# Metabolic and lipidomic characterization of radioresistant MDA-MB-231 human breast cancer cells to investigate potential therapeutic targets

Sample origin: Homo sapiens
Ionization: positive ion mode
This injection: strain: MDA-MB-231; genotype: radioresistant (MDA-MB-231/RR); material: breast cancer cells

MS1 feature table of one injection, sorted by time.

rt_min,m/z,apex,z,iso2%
1.09,607.8,2.7e4,-,-
1.09,630.9,2.4e4,-,-
1.09,616.3,2.3e4,-,-
1.09,551.4,2.0e4,-,-
1.09,761.9,4.1e4,-,-
1.09,734.6,3.1e4,-,-
1.09,640.4,2.2e4,-,-
1.09,836.0,2.2e4,-,-
1.09,616.9,2.1e4,-,-
1.09,1028.5,2.0e4,-,-
1.10,789.5,4.0e4,-,-
1.10,758.1,3.3e4,-,-
1.10,579.4,3.2e4,-,-
1.10,575.9,2.8e4,-,-
1.10,721.4,2.8e4,1,-
1.10,831.5,2.1e4,-,-
1.10,1037.1,2.7e4,-,-
1.10,1168.4,2.6e4,-,-
1.10,824.9,2.4e4,-,-
1.10,768.2,2.2e4,-,-
1.10,706.5,2.1e4,-,-
1.10,625.0,3.5e4,-,-
1.10,615.0,3.1e4,-,-
1.10,781.5,2.1e4,-,-
1.10,523.0,2.1e4,-,-
1.10,504.6,2.0e4,-,-
1.10,1036.5,3.4e4,-,-
1.10,531.9,2.7e4,-,-
1.10,642.0,2.2e4,-,-
1.10,911.8,2.1e4,-,-
1.10,670.7,3.0e4,-,-
1.10,835.2,2.4e4,-,-
1.11,611.9,3.7e4,-,-
1.11,1038.9,3.2e4,-,-
1.11,684.1,2.7e4,-,-
1.11,633.2,2.0e4,-,-
1.11,783.5,2.0e4,-,-
1.11,758.6,4.1e4,-,-
1.11,643.0,2.0e4,-,-
1.11,833.0,3.6e4,-,-
1.11,798.7,3.1e4,-,-
1.11,777.0,2.8e4,-,-
1.11,623.1,2.7e4,-,-
1.11,985.2,2.6e4,1,-
1.11,638.5,2.5e4,-,-
1.11,615.3,2.3e4,-,-
1.11,844.0,2.2e4,-,-
1.11,1033.5,2.2e4,-,-
1.11,895.9,3.6e4,-,-
1.11,734.5,3.2e4,-,-
1.11,784.6,3.2e4,-,-
1.11,817.5,3.1e4,-,-
1.11,595.8,3.0e4,-,-
1.11,1036.2,2.9e4,-,-
1.11,774.7,2.8e4,-,-
1.11,704.7,2.6e4,-,-
1.11,625.1,3.1e4,-,-
1.11,808.5,2.4e4,-,-
1.11,778.5,2.1e4,-,-
1.11,641.7,2.1e4,-,-
1.12,784.9,3.8e4,-,-
1.12,833.8,2.9e4,-,-
1.12,834.6,2.6e4,-,-
1.12,685.8,2.5e4,-,-
1.12,811.3,2.3e4,-,-
1.12,821.6,2.1e4,-,-
1.12,580.0,2.7e4,-,-
1.12,810.5,2.7e4,-,-
1.12,797.9,2.2e4,-,-
1.12,706.5,2.2e4,-,-
1.12,876.5,2.1e4,-,-
1.12,687.0,2.1e4,-,-
1.12,895.8,3.4e4,1,-
1.12,798.2,3.0e4,-,-
1.12,843.7,2.2e4,-,-
1.12,1055.8,2.1e4,-,-
1.12,484.9,2.0e4,-,-
1.12,814.9,3.4e4,-,-
1.12,809.3,2.5e4,-,-
1.12,833.7,2.4e4,-,-
1.12,733.6,4.1e4,-,-
1.12,600.0,2.6e4,-,-
1.12,775.5,2.5e4,-,-
1.12,617.0,2.4e4,-,-
1.12,1034.6,2.3e4,-,-
1.12,845.0,2.1e4,-,-
1.13,593.1,4.0e4,-,-
1.13,626.9,3.6e4,-,-
1.13,721.4,2.7e4,-,-
1.13,1037.2,2.5e4,-,-
1.13,643.1,2.3e4,-,-
1.13,985.4,3.1e4,1,-
1.13,774.3,2.5e4,-,-
1.13,591.2,2.3e4,-,-
1.13,792.4,2.2e4,-,-
1.13,735.4,2.1e4,-,-
1.13,773.0,2.0e4,-,-
1.13,785.1,3.9e4,-,-
1.13,814.8,3.6e4,1,-
1.13,822.9,3.0e4,1,-
1.13,808.4,2.6e4,-,-
1.13,685.0,2.5e4,-,-
1.13,592.4,4.0e4,-,-
1.13,607.7,3.2e4,-,-
1.13,508.7,3.0e4,-,-
1.13,894.8,2.5e4,-,-
1.13,772.6,2.1e4,-,-
1.13,984.4,2.0e4,-,-
1.13,533.2,2.0e4,-,-
1.13,813.7,2.0e4,-,-
1.13,585.8,3.6e4,1,-
1.13,1027.2,2.8e4,-,-
1.13,806.3,2.2e4,-,-
1.13,986.1,2.2e4,-,-
1.13,628.2,2.0e4,-,-
1.14,595.9,3.1e4,-,-
1.14,748.3,2.5e4,-,-
1.14,596.9,2.2e4,-,-
1.14,676.4,2.2e4,-,-
1.14,583.0,2.0e4,-,-
1.14,805.0,4.1e4,-,-
1.14,748.5,3.0e4,1,-
1.14,782.6,2.5e4,1,-
1.14,1039.5,2.0e4,1,-
1.14,758.7,4.1e4,-,-
1.14,532.2,3.6e4,-,-
1.14,718.4,2.7e4,1,-
1.14,614.8,2.5e4,-,-
1.14,1044.0,2.1e4,-,-
1.14,807.4,2.0e4,-,-
1.14,761.9,3.9e4,-,-
1.14,625.5,3.0e4,-,-
1.14,624.4,2.7e4,-,-
1.14,810.6,2.5e4,-,-
1.14,822.8,2.4e4,-,-
1.14,768.5,2.3e4,-,-
1.14,752.4,2.2e4,-,-
1.14,1057.0,2.1e4,-,-
1.14,719.3,2.0e4,-,-
1.14,826.6,2.0e4,-,-
1.15,805.1,4.3e4,-,-
1.15,703.5,3.2e4,-,-
1.15,768.3,2.7e4,-,-
1.15,537.2,2.3e4,-,-
1.15,732.1,2.2e4,-,-
1.15,632.4,2.0e4,-,-
1.15,841.8,2.2e4,-,-
1.15,1035.9,2.2e4,-,-
1.15,576.4,3.7e4,-,-
1.15,641.2,2.6e4,-,-
1.15,796.5,2.6e4,-,-
1.15,795.8,2.5e4,-,-
1.15,824.2,2.4e4,-,-
1.15,843.1,2.1e4,-,-
1.15,1042.2,2.0e4,-,-
1.15,985.3,3.1e4,-,-
1.15,817.8,3.0e4,-,-
1.15,821.4,2.6e4,-,-
1.15,1169.0,2.2e4,-,-
1.15,808.8,2.0e4,-,-
1.15,642.5,2.0e4,-,-
1.15,624.9,3.2e4,-,-
1.15,799.8,3.1e4,-,-
1.15,811.6,2.1e4,-,-
1.15,791.5,2.1e4,-,-
1.16,758.5,4.0e4,-,-
1.16,720.4,3.9e4,1,-
1.16,1036.7,3.1e4,-,-
1.16,763.3,2.7e4,-,-
1.16,683.6,2.2e4,-,-
1.16,598.1,2.1e4,-,-
1.16,799.7,3.6e4,-,-
1.16,1032.2,2.7e4,-,-
1.16,627.8,2.4e4,-,-
1.16,778.7,2.2e4,-,-
1.16,815.2,3.5e4,1,-
1.16,684.1,3.0e4,-,-
1.16,593.7,3.0e4,-,-
1.16,613.1,2.6e4,-,-
1.16,598.9,2.2e4,-,-
1.16,785.7,3.2e4,-,-
1.16,1035.4,3.2e4,-,-
1.16,586.2,3.2e4,-,-
1.16,532.1,2.9e4,-,-
1.16,590.8,2.5e4,-,-
1.16,834.5,2.5e4,-,-
1.16,744.5,2.2e4,-,-
1.16,614.0,2.1e4,-,-
1.16,817.1,4.2e4,-,-
1.16,579.3,3.1e4,-,-
1.16,784.2,2.5e4,-,-
1.16,796.6,2.5e4,-,-
1.16,785.2,2.3e4,-,-
1.16,1008.6,2.3e4,-,-
1.16,823.3,2.3e4,-,-
1.16,702.0,2.1e4,-,-
1.17,563.1,4.1e4,-,-
1.17,612.5,3.5e4,-,-
1.17,820.6,3.1e4,1,-
1.17,580.9,2.4e4,-,-
